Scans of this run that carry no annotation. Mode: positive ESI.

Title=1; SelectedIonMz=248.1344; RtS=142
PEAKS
84.049 = 8
86.068 = 4
87.015 = 3
97.994 = 4
110.044 = 4
118.060 = 100
119.062 = 8
124.056 = 4
131.046 = 9
146.041 = 3
166.066 = 4
184.079 = 13
191.050 = 4
200.108 = 5
202.088 = 16
212.111 = 8
230.121 = 10
231.127 = 4
232.082 = 3
246.056 = 5
248.135 = 39

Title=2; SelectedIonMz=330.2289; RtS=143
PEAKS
86.065 = 22
110.046 = 10
130.040 = 7
132.072 = 8
137.044 = 5
159.064 = 5
163.047 = 5
171.128 = 84
172.133 = 6
173.108 = 37
188.054 = 5
190.103 = 11
197.052 = 6
199.126 = 100
200.125 = 10
201.108 = 13
209.115 = 7
211.106 = 5
213.140 = 6
223.119 = 5
231.151 = 25
233.111 = 5
251.140 = 5
273.096 = 5
285.130 = 5
312.075 = 5
315.119 = 7
328.147 = 15

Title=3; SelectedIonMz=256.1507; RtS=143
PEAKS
84.050 = 3
86.066 = 5
110.044 = 4
150.034 = 4
168.118 = 11
176.051 = 6
184.127 = 4
186.130 = 10
202.027 = 7
210.142 = 7
211.146 = 6
212.056 = 6
217.019 = 4
238.058 = 4
238.139 = 100
239.140 = 23
256.152 = 99

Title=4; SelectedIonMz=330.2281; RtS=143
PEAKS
84.049 = 11
86.064 = 39
99.013 = 9
110.044 = 11
129.078 = 9
132.075 = 9
136.053 = 11
155.916 = 10
171.129 = 98
173.106 = 53
179.056 = 13
183.040 = 9
190.106 = 9
199.128 = 100
200.129 = 28
201.109 = 16
213.147 = 11
231.149 = 24
245.091 = 13
258.143 = 10
259.058 = 11
313.099 = 9
328.100 = 10
328.124 = 11
328.147 = 14
328.175 = 14
328.201 = 9
330.227 = 32

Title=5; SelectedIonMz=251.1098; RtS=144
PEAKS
84.051 = 5
94.985 = 4
98.950 = 4
109.042 = 4
120.054 = 4
127.011 = 4
136.015 = 5
144.058 = 6
161.035 = 9
161.075 = 4
164.031 = 4
177.002 = 7
180.998 = 4
185.074 = 5
189.116 = 5
204.124 = 4
206.015 = 4
206.057 = 4
207.056 = 4
210.093 = 5
217.129 = 4
228.078 = 4
236.024 = 20
236.076 = 10
237.072 = 4
237.113 = 4
246.105 = 5
251.110 = 100

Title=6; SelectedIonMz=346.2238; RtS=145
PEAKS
86.065 = 8
110.042 = 3
114.040 = 5
120.053 = 4
124.085 = 4
130.040 = 5
137.028 = 4
142.099 = 8
150.043 = 4
169.114 = 4
187.091 = 4
187.125 = 100
188.128 = 13
192.086 = 3
213.047 = 3
215.123 = 56
216.126 = 16
229.092 = 3
230.137 = 3
239.053 = 4
241.064 = 3
260.118 = 4
285.061 = 4
327.073 = 5
344.167 = 4

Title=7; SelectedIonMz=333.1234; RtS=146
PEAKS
84.049 = 4
86.065 = 14
123.018 = 10
131.061 = 5
145.041 = 9
146.041 = 4
149.037 = 64
161.038 = 16
173.108 = 7
179.049 = 6
187.055 = 11
188.056 = 5
201.106 = 16
204.084 = 17
205.067 = 21
206.069 = 5
216.107 = 4
221.104 = 4
255.084 = 6
261.095 = 4
279.091 = 23
280.091 = 8
297.099 = 100
298.105 = 20
307.117 = 10
315.103 = 6
316.112 = 7
331.150 = 4

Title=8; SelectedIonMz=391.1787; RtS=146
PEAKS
84.047 = 2
116.045 = 1
136.051 = 3
145.054 = 1
173.049 = 6
185.050 = 2
186.065 = 1
199.096 = 1
212.081 = 1
229.138 = 2
233.110 = 3
244.115 = 1
245.112 = 4
246.119 = 1
248.098 = 1
255.085 = 1
273.108 = 29
274.116 = 2
290.034 = 1
291.121 = 8
357.196 = 2
368.179 = 1
371.145 = 1
373.128 = 1
373.196 = 1
389.124 = 2
389.201 = 2
391.180 = 100

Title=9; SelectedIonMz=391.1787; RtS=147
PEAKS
120.055 = 2
136.053 = 2
173.050 = 5
186.056 = 1
199.063 = 2
201.096 = 2
219.047 = 2
228.096 = 2
229.035 = 1
229.138 = 3
230.140 = 2
233.109 = 2
239.096 = 2
244.112 = 1
245.116 = 6
261.105 = 3
272.106 = 1
273.110 = 23
274.110 = 5
291.122 = 3
292.130 = 1
357.161 = 1
357.188 = 2
374.159 = 2
386.874 = 2
389.136 = 5
389.200 = 2
391.179 = 100

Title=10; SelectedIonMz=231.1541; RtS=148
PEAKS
79.025 = 2
86.066 = 45
116.057 = 2
118.057 = 3
132.077 = 26
133.077 = 3
135.092 = 16
136.095 = 4
146.998 = 2
156.996 = 4
164.022 = 3
168.117 = 2
174.041 = 2
178.108 = 2
178.975 = 2
185.146 = 9
187.066 = 3
193.062 = 2
194.061 = 3
195.016 = 4
195.118 = 5
196.122 = 5
201.100 = 2
203.043 = 3
208.055 = 7
212.036 = 2
213.023 = 4
231.154 = 100

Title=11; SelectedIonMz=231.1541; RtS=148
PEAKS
86.030 = 1
86.065 = 40
93.039 = 4
112.045 = 1
118.062 = 2
132.077 = 18
133.075 = 7
135.045 = 1
135.093 = 38
136.094 = 3
139.051 = 3
143.096 = 3
149.107 = 2
177.105 = 8
185.144 = 9
195.121 = 10
196.123 = 2
196.143 = 2
198.082 = 2
199.050 = 3
200.063 = 2
212.114 = 2
213.025 = 2
213.097 = 2
213.133 = 3
214.121 = 2
214.163 = 6
231.153 = 100

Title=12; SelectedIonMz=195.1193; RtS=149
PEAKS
93.043 = 4
94.045 = 4
107.058 = 3
125.036 = 7
133.076 = 11
135.057 = 3
135.092 = 100
136.094 = 9
138.042 = 4
139.049 = 4
149.109 = 10
151.088 = 6
153.068 = 4
177.106 = 11
195.120 = 34

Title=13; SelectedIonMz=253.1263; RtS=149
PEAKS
79.026 = 4
84.052 = 7
109.118 = 5
121.002 = 4
138.075 = 4
149.066 = 4
164.053 = 4
170.043 = 5
177.019 = 4
182.114 = 3
191.107 = 4
194.059 = 3
194.097 = 4
209.060 = 4
211.063 = 3
218.063 = 3
218.135 = 4
218.914 = 4
221.073 = 7
229.098 = 7
231.118 = 4
234.094 = 6
235.089 = 6
235.127 = 4
239.087 = 5
251.113 = 4
251.156 = 4
253.127 = 100

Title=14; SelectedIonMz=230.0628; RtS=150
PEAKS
86.065 = 24
88.042 = 5
93.040 = 7
96.062 = 6
105.042 = 12
107.055 = 4
109.042 = 7
122.070 = 5
132.080 = 11
133.034 = 4
133.079 = 26
135.093 = 10
147.093 = 8
149.037 = 8
151.089 = 7
152.055 = 5
159.019 = 5
161.111 = 5
175.093 = 14
185.028 = 6
193.000 = 6
193.103 = 18
195.119 = 13
209.111 = 5
211.117 = 47
217.132 = 6
228.093 = 5
230.064 = 100

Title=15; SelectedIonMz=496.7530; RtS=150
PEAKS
86.065 = 100
120.055 = 20
136.050 = 24
181.033 = 11
182.058 = 12
187.088 = 15
199.162 = 72
209.126 = 11
227.158 = 40
228.161 = 17
267.115 = 10
292.085 = 10
326.146 = 10
329.129 = 11
342.200 = 16
343.201 = 10
370.180 = 10
376.667 = 11
453.227 = 9
463.128 = 11
488.253 = 10
494.160 = 15
494.177 = 17
494.215 = 16
494.259 = 15
495.183 = 23
495.247 = 21
496.750 = 74

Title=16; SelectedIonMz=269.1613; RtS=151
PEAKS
86.071 = 14
123.018 = 13
128.076 = 12
132.006 = 12
133.997 = 19
139.051 = 15
148.034 = 14
149.032 = 14
149.073 = 18
151.037 = 15
181.064 = 37
191.046 = 21
191.124 = 26
206.106 = 17
208.059 = 15
223.154 = 14
226.099 = 21
233.135 = 16
235.043 = 13
251.058 = 15
251.078 = 13
251.147 = 16
252.153 = 14
253.021 = 14
254.088 = 13
257.108 = 22
259.072 = 13
269.160 = 100

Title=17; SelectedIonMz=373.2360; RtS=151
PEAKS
84.015 = 16
84.049 = 20
86.066 = 74
120.054 = 19
129.039 = 16
132.078 = 72
152.085 = 25
153.095 = 22
169.111 = 21
171.100 = 18
176.060 = 14
196.127 = 29
197.111 = 69
198.114 = 15
214.137 = 51
215.120 = 31
224.122 = 36
242.137 = 69
243.120 = 25
295.176 = 15
352.110 = 17
355.154 = 22
355.227 = 100
356.220 = 29
357.209 = 15
371.141 = 20
371.213 = 41
373.235 = 54

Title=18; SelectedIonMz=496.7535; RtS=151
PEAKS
86.066 = 100
89.030 = 54
110.048 = 16
116.045 = 25
124.048 = 15
133.065 = 14
177.091 = 17
187.089 = 33
199.161 = 81
211.129 = 16
214.093 = 24
227.158 = 53
237.119 = 14
239.060 = 19
252.087 = 14
261.117 = 17
267.069 = 17
267.119 = 17
284.075 = 15
286.167 = 28
317.134 = 18
342.186 = 16
494.192 = 15
494.274 = 32
494.746 = 15
495.176 = 20
495.204 = 19
496.752 = 27

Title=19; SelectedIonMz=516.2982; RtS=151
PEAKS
86.066 = 11
87.012 = 15
89.030 = 22
111.017 = 6
130.023 = 10
133.061 = 14
136.051 = 9
137.035 = 8
138.046 = 6
141.076 = 6
177.089 = 9
187.096 = 7
194.062 = 7
195.107 = 9
238.073 = 8
286.117 = 7
336.134 = 6
349.178 = 6
404.213 = 7
412.133 = 7
439.158 = 7
473.136 = 6
499.272 = 100
500.275 = 27
513.218 = 8
514.236 = 11
514.284 = 11
516.301 = 26

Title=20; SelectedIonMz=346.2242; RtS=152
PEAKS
86.065 = 30
96.020 = 5
101.041 = 7
129.080 = 6
132.076 = 10
149.074 = 5
161.039 = 10
168.046 = 5
169.115 = 7
180.080 = 13
185.090 = 5
187.125 = 100
188.030 = 6
188.127 = 5
215.122 = 74
216.127 = 10
217.034 = 10
217.080 = 5
233.134 = 27
239.053 = 5
267.050 = 19
268.055 = 7
269.133 = 6
303.156 = 5
309.066 = 10
344.084 = 4
344.165 = 7
346.224 = 18

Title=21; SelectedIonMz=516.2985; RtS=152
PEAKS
89.030 = 22
99.018 = 12
111.014 = 15
120.054 = 11
121.036 = 11
133.062 = 19
159.065 = 14
164.053 = 11
172.084 = 11
175.080 = 12
185.072 = 11
185.110 = 10
201.109 = 13
215.119 = 16
229.141 = 10
257.122 = 12
267.134 = 11
330.080 = 12
379.126 = 10
472.172 = 11
497.151 = 10
499.235 = 12
499.274 = 100
500.268 = 32
513.214 = 12
513.317 = 11
514.209 = 17
514.281 = 15

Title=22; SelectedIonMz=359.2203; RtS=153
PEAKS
86.066 = 61
116.042 = 10
120.055 = 30
122.036 = 10
129.074 = 10
132.076 = 16
138.070 = 11
141.079 = 21
144.078 = 17
155.095 = 22
172.094 = 11
177.046 = 31
183.093 = 34
194.071 = 13
200.120 = 100
201.101 = 18
211.091 = 10
214.089 = 13
228.118 = 86
229.116 = 18
245.122 = 13
263.122 = 10
283.156 = 10
296.127 = 10
325.165 = 12
340.106 = 11
342.126 = 15
359.216 = 18

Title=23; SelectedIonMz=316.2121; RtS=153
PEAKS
83.021 = 10
86.066 = 69
97.039 = 7
130.041 = 8
132.050 = 9
132.076 = 25
136.052 = 7
137.037 = 8
153.051 = 7
157.111 = 100
158.106 = 9
158.127 = 9
179.094 = 8
185.110 = 52
186.113 = 15
187.125 = 18
188.048 = 8
229.083 = 10
229.136 = 7
234.105 = 9
245.167 = 11
296.172 = 8
297.078 = 7
298.095 = 7
299.084 = 9
307.114 = 8
314.109 = 9
314.150 = 13

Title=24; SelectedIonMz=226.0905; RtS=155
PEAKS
120.054 = 4
166.065 = 100
167.072 = 5
184.078 = 13
208.081 = 5
226.091 = 29

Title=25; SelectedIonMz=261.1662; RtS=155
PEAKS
84.011 = 15
86.068 = 24
96.016 = 11
130.044 = 13
145.018 = 13
154.103 = 11
160.110 = 70
161.038 = 12
161.116 = 12
175.087 = 16
187.127 = 63
195.052 = 13
198.066 = 17
199.103 = 14
201.041 = 18
207.120 = 13
210.107 = 12
211.105 = 15
215.062 = 12
215.121 = 22
216.082 = 14
217.062 = 13
227.082 = 13
236.114 = 11
242.032 = 14
243.156 = 15
254.999 = 12
261.164 = 100

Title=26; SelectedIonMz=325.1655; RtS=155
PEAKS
83.055 = 5
86.066 = 4
126.065 = 5
130.062 = 3
136.051 = 27
164.049 = 49
165.052 = 7
182.061 = 100
183.065 = 9
323.148 = 6
323.187 = 12
325.169 = 8

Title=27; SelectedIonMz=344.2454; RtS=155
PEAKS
86.065 = 100
110.046 = 11
116.043 = 10
120.055 = 12
126.023 = 14
136.051 = 18
159.059 = 11
183.127 = 29
185.143 = 70
186.149 = 11
199.162 = 29
200.158 = 12
209.014 = 13
211.127 = 34
212.129 = 13
213.141 = 71
215.123 = 37
227.165 = 20
229.138 = 52
230.145 = 12
233.133 = 24
245.167 = 25
252.049 = 10
324.165 = 15
327.133 = 13
329.117 = 14
342.155 = 10
342.229 = 35

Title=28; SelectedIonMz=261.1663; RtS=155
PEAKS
86.065 = 58
95.021 = 10
108.050 = 15
123.096 = 10
142.098 = 10
142.988 = 11
145.040 = 12
147.095 = 13
154.033 = 11
160.110 = 100
161.084 = 15
161.117 = 42
162.101 = 12
163.089 = 18
181.110 = 13
185.051 = 10
187.125 = 49
196.019 = 12
196.083 = 18
196.151 = 10
201.066 = 11
214.166 = 13
215.119 = 41
238.046 = 11
243.152 = 21
245.082 = 11
251.100 = 12
258.166 = 12

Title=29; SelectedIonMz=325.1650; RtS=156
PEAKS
83.054 = 5
126.067 = 11
136.052 = 15
164.048 = 63
165.053 = 5
182.061 = 100
183.067 = 9
323.186 = 20
325.165 = 6

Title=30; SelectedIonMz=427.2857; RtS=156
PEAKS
86.065 = 11
120.055 = 8
129.077 = 4
136.058 = 4
160.055 = 3
165.051 = 4
183.028 = 3
183.096 = 3
185.141 = 8
197.024 = 3
208.084 = 3
212.022 = 3
213.138 = 4
215.122 = 100
216.127 = 9
219.068 = 4
229.141 = 11
231.062 = 6
259.083 = 5
279.118 = 5
288.111 = 3
327.124 = 7
328.211 = 4
425.132 = 4
425.153 = 4
425.196 = 4
425.254 = 3
427.284 = 7

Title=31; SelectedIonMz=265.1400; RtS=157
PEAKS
86.066 = 7
118.060 = 5
120.053 = 29
121.039 = 7
122.063 = 7
165.082 = 22
166.065 = 76
203.120 = 7
205.031 = 5
207.095 = 58
215.074 = 5
219.130 = 15
220.203 = 6
222.051 = 5
224.015 = 5
224.039 = 8
225.110 = 14
231.050 = 7
231.079 = 5
231.121 = 9
232.076 = 5
246.060 = 7
249.070 = 7
249.105 = 7
251.055 = 5
254.048 = 13
263.117 = 7
265.139 = 100

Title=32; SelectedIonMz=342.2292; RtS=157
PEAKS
84.049 = 8
86.066 = 41
116.043 = 9
120.054 = 4
126.062 = 5
132.081 = 4
134.073 = 6
144.054 = 5
156.077 = 6
183.131 = 26
185.145 = 33
211.126 = 15
212.141 = 4
213.143 = 36
229.139 = 100
230.139 = 11
231.153 = 4
245.175 = 8
267.142 = 4
280.124 = 4
295.080 = 4
299.132 = 4
324.222 = 5
325.221 = 6
340.118 = 5
340.152 = 12
340.211 = 10
342.225 = 58

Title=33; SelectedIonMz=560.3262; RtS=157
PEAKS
83.018 = 4
87.014 = 19
89.029 = 28
99.014 = 8
111.018 = 6
129.030 = 4
129.078 = 4
133.060 = 19
155.048 = 6
166.064 = 6
171.092 = 4
177.094 = 10
195.104 = 4
201.117 = 4
215.124 = 7
247.097 = 5
261.118 = 5
305.146 = 7
306.150 = 5
369.130 = 3
440.249 = 5
499.269 = 4
543.300 = 100
544.304 = 18
545.321 = 6
558.216 = 13
558.313 = 8
560.327 = 46

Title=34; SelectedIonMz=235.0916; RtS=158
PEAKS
97.961 = 2
105.003 = 2
114.992 = 2
117.032 = 3
118.038 = 2
145.053 = 3
146.072 = 2
147.024 = 2
147.068 = 9
148.050 = 2
159.093 = 2
166.038 = 2
173.050 = 17
177.037 = 3
181.026 = 2
188.138 = 2
189.083 = 6
190.107 = 2
191.031 = 2
191.061 = 32
192.065 = 6
193.063 = 2
205.083 = 2
214.058 = 2
217.079 = 35
218.083 = 5
232.214 = 2
235.092 = 100

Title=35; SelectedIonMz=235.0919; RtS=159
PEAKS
84.050 = 3
141.026 = 3
142.026 = 3
145.048 = 4
147.070 = 14
148.072 = 3
155.974 = 3
156.084 = 3
161.090 = 8
162.059 = 3
162.091 = 4
174.048 = 3
176.041 = 3
178.066 = 3
178.893 = 4
183.007 = 3
191.061 = 21
192.064 = 5
192.110 = 3
194.028 = 3
211.004 = 3
212.930 = 3
216.068 = 3
217.082 = 33
218.079 = 4
219.086 = 3
225.152 = 4
235.092 = 100

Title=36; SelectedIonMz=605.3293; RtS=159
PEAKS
120.055 = 11
130.028 = 9
147.054 = 9
180.079 = 4
187.124 = 21
201.100 = 3
215.127 = 8
227.088 = 6
235.089 = 3
244.113 = 100
245.120 = 12
257.078 = 4
313.152 = 4
319.086 = 3
353.115 = 3
362.121 = 3
362.198 = 3
391.194 = 20
392.197 = 5
427.192 = 4
449.122 = 4
543.299 = 3
587.311 = 5
602.202 = 5
603.202 = 6
603.289 = 5
605.333 = 31

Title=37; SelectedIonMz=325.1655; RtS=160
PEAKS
83.054 = 11
86.065 = 4
126.066 = 100
127.070 = 4
136.051 = 16
137.036 = 5
164.049 = 7
165.033 = 4
182.062 = 19
183.044 = 7
200.073 = 20
261.135 = 3
308.139 = 4
323.137 = 9
323.185 = 4
325.161 = 16

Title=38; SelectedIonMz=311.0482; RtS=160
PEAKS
84.052 = 4
86.062 = 5
120.054 = 100
130.991 = 29
131.065 = 5
132.971 = 20
133.978 = 6
136.054 = 7
160.971 = 10
161.976 = 4
162.987 = 5
166.065 = 11
168.997 = 6
174.987 = 20
176.992 = 5
180.084 = 6
193.000 = 25
211.010 = 20
211.128 = 6
229.023 = 22
230.024 = 9
233.128 = 4
249.143 = 5
289.102 = 5
293.080 = 5
309.119 = 5
309.173 = 8
311.050 = 25

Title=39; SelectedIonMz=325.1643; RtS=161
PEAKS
83.054 = 22
126.066 = 100
127.068 = 8
129.077 = 4
136.051 = 20
137.033 = 4
154.061 = 3
164.049 = 4
165.033 = 8
166.035 = 3
182.062 = 25
183.046 = 8
200.073 = 19
201.079 = 4
263.147 = 13
305.122 = 4
307.142 = 6
308.141 = 11
323.137 = 16

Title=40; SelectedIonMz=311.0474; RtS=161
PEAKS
84.049 = 8
120.055 = 100
124.996 = 6
130.991 = 19
132.971 = 20
136.053 = 14
137.033 = 7
149.039 = 6
151.049 = 5
165.070 = 5
166.068 = 13
173.038 = 5
174.986 = 17
180.082 = 7
193.000 = 25
205.000 = 5
211.010 = 13
229.021 = 30
244.078 = 5
249.092 = 6
257.137 = 7
267.040 = 8
282.125 = 7
282.777 = 6
285.045 = 5
294.108 = 7
309.119 = 10
309.157 = 14

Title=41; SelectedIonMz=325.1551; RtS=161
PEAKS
83.054 = 8
86.065 = 3
126.066 = 100
127.070 = 8
136.051 = 12
137.034 = 3
164.048 = 7
182.062 = 14
183.045 = 6
200.072 = 14
261.133 = 3
263.148 = 79
264.148 = 9
307.139 = 33
308.142 = 8
323.133 = 8
325.152 = 79

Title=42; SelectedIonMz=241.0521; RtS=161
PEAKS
79.024 = 4
82.981 = 5
91.024 = 4
96.052 = 4
112.084 = 4
116.043 = 9
117.977 = 4
125.046 = 4
128.041 = 4
133.024 = 4
159.047 = 14
159.093 = 4
160.007 = 4
164.011 = 5
167.019 = 4
170.042 = 4
171.030 = 6
181.026 = 17
191.094 = 7
193.074 = 4
194.144 = 8
195.101 = 9
196.031 = 5
218.048 = 4
219.016 = 5
227.020 = 4
235.131 = 4
241.053 = 100

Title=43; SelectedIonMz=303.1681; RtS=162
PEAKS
97.033 = 3
115.048 = 54
116.053 = 5
119.059 = 35
121.076 = 9
144.069 = 4
159.095 = 58
160.097 = 7
161.109 = 11
163.091 = 10
175.126 = 5
185.112 = 4
189.111 = 3
203.124 = 100
204.128 = 24
221.137 = 38
222.140 = 8
231.123 = 4
239.153 = 4
249.136 = 10
267.145 = 6

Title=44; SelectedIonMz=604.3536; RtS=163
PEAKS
87.013 = 10
89.029 = 38
99.015 = 10
111.015 = 11
131.046 = 6
133.061 = 21
155.048 = 9
177.094 = 9
203.122 = 6
204.080 = 4
209.069 = 4
216.083 = 4
221.136 = 6
235.081 = 4
285.161 = 5
287.142 = 5
299.125 = 5
301.133 = 5
305.145 = 7
337.095 = 4
543.302 = 5
587.324 = 100
588.331 = 30
589.335 = 13
590.341 = 4
601.231 = 5
602.309 = 6
604.353 = 80

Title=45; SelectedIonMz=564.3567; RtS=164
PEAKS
89.029 = 78
120.052 = 5
127.024 = 5
133.037 = 5
133.061 = 46
139.045 = 5
143.093 = 5
147.054 = 7
171.095 = 6
177.092 = 17
182.075 = 5
213.104 = 6
217.070 = 5
221.121 = 6
226.104 = 5
253.113 = 5
265.153 = 6
268.102 = 6
504.296 = 7
521.130 = 6
547.332 = 100
548.331 = 24
549.332 = 8
561.197 = 7
562.181 = 5
562.231 = 8
562.280 = 7
564.359 = 89

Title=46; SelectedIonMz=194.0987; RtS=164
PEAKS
87.982 = 3
89.027 = 2
91.025 = 3
94.036 = 3
96.051 = 2
97.072 = 13
97.937 = 3
99.911 = 4
111.042 = 3
119.056 = 2
120.053 = 3
121.077 = 8
124.048 = 4
124.084 = 8
124.962 = 2
134.024 = 4
135.021 = 3
135.091 = 3
137.088 = 4
138.104 = 20
152.083 = 5
161.996 = 5
166.102 = 14
167.104 = 10
176.047 = 2
177.033 = 3
178.066 = 2
194.098 = 100

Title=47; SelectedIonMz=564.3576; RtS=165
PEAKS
87.013 = 9
89.030 = 34
120.054 = 8
133.061 = 57
177.092 = 34
180.082 = 9
201.098 = 7
251.058 = 7
255.090 = 7
263.067 = 7
265.162 = 8
268.138 = 7
274.100 = 7
279.048 = 7
325.075 = 7
391.168 = 7
405.169 = 7
472.124 = 7
490.189 = 7
503.160 = 8
545.293 = 8
547.335 = 93
548.325 = 19
549.334 = 8
561.258 = 8
562.223 = 16
562.280 = 14
564.356 = 100

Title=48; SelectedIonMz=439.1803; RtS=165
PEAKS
84.049 = 4
86.066 = 12
116.043 = 7
173.038 = 6
197.088 = 6
201.036 = 54
202.038 = 14
210.093 = 4
211.127 = 4
213.108 = 5
215.122 = 12
229.135 = 6
235.056 = 5
256.046 = 52
257.046 = 4
263.059 = 10
282.074 = 5
291.054 = 8
297.088 = 4
298.096 = 8
300.113 = 4
323.082 = 24
377.153 = 4
391.156 = 4
422.151 = 16
436.181 = 5
437.179 = 10
439.181 = 100

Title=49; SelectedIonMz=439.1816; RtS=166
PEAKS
86.066 = 16
116.042 = 8
120.054 = 9
129.078 = 10
137.057 = 9
167.068 = 8
183.089 = 8
194.102 = 10
201.037 = 46
202.040 = 12
211.092 = 11
211.124 = 10
215.124 = 30
228.095 = 11
229.141 = 18
239.055 = 9
241.019 = 12
253.074 = 9
256.046 = 33
323.081 = 26
325.141 = 8
327.164 = 9
358.175 = 9
394.165 = 8
422.149 = 22
437.140 = 8
437.239 = 10
439.184 = 100

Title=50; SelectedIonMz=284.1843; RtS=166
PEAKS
82.034 = 10
83.036 = 2
84.050 = 3
111.027 = 2
114.100 = 9
120.062 = 3
126.065 = 2
167.098 = 4
168.019 = 2
168.077 = 2
180.080 = 4
185.029 = 2
185.109 = 7
212.111 = 2
217.051 = 3
235.740 = 2
237.083 = 2
242.094 = 2
243.040 = 2
245.068 = 2
245.096 = 2
249.111 = 2
255.019 = 2
265.069 = 3
266.176 = 8
267.177 = 3
272.102 = 2
284.184 = 100

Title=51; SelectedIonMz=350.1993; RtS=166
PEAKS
86.067 = 17
108.996 = 5
120.055 = 100
121.059 = 15
126.065 = 8
131.047 = 7
135.021 = 7
136.063 = 5
150.066 = 5
180.083 = 10
187.085 = 6
191.099 = 81
192.102 = 12
201.112 = 5
219.093 = 53
220.093 = 7
220.114 = 6
250.066 = 7
275.149 = 8
279.169 = 6
280.161 = 7
314.747 = 5
329.121 = 6
331.124 = 13
336.127 = 6
348.147 = 15
348.192 = 8
350.196 = 7

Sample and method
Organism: Homo sapiens
Instrument: maXis
Material: feces on swab
Treatment: storage in 100% ethanol
Study: 20200205 FecalKit LCMS Evaluation
Repository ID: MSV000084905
